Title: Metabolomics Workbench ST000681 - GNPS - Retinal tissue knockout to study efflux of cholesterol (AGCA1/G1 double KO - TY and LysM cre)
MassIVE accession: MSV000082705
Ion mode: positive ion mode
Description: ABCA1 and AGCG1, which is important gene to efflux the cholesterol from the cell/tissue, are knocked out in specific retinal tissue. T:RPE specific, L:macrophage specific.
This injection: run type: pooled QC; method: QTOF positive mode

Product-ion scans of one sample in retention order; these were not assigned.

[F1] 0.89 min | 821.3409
  369.1834:9
  386.2098:6
  407.1836:74
  415.2119:19
  432.2398:6
  437.1947:100
  453.1686:32
  479.2379:3
  484.3082:4
  487.2824:6
  800.4239:6

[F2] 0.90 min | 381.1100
  163.0762:100
  301.1437:2
  343.1550:22
  360.1782:4
  381.1109:26

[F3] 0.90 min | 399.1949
  83.0526:4
  119.0870:30
  120.0893:4
  133.0661:3
  163.0763:100
  175.0148:5
  199.0746:3
  227.0464:4
  235.1507:4
  287.0710:13
  301.1411:5
  317.1145:3
  343.1364:96
  360.1890:5
  381.1085:83
  381.2146:5
  381.2574:10
  399.1959:42

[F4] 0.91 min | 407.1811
  133.0636:3
  163.0759:16
  175.0142:2
  227.0459:5
  235.1503:2
  287.0683:8
  301.1370:2
  343.1356:44
  351.0938:3
  360.1773:4
  361.1786:4
  381.1104:24
  381.1394:2
  381.2563:3
  399.1962:23
  399.2516:3
  399.3217:2
  407.1824:100

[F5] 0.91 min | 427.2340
  59.0639:18
  119.0871:5
  163.0774:5
  175.0171:2
  287.0643:3
  343.1366:23
  351.0954:4
  381.1104:17
  399.1951:14
  399.2521:4
  407.1287:4
  407.1837:100
  407.2665:2
  427.2389:22

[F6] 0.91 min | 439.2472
  119.0865:79
  133.0656:11
  163.0736:2
  261.1102:23
  287.0665:4
  305.1801:5
  343.1342:21
  361.1750:2
  381.1070:17
  399.1993:14
  399.2475:2
  399.2776:4
  407.1798:100
  407.2822:5
  410.3190:3
  427.1437:8
  427.2349:27
  427.3492:6

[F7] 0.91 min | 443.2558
  59.0639:38
  119.0870:12
  133.0665:4
  147.1186:4
  261.1112:11
  343.1379:5
  381.1123:6
  399.2033:3
  407.1312:3
  407.1838:37
  410.3232:3
  427.1409:4
  427.2342:11
  439.1956:100
  443.2551:30

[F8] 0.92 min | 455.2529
  59.0640:18
  453.1684:100
  455.2538:39

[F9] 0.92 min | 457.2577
  59.0638:18
  119.0866:3
  133.1027:3
  161.1335:11
  439.1984:2
  453.1682:100
  455.1688:65
  455.2526:70
  457.2573:50

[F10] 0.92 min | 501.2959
  59.0634:12
  119.0875:6
  133.1034:5
  135.0798:2
  161.1313:11
  355.2222:5
  415.2148:3
  419.1811:3
  440.2526:4
  453.1666:100
  455.1704:62
  455.2548:72
  457.1427:3
  457.1700:6
  457.2517:94
  457.3456:4
  501.2941:37

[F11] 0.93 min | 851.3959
  437.1936:100
  453.1660:10
  455.1689:3
  455.2510:5
  457.2502:5
  501.2917:3
  594.3348:9
  851.3954:24

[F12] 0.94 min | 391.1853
  149.0234:14
  249.1924:2
  263.2383:2
  281.2535:2
  299.2587:28
  365.1354:100
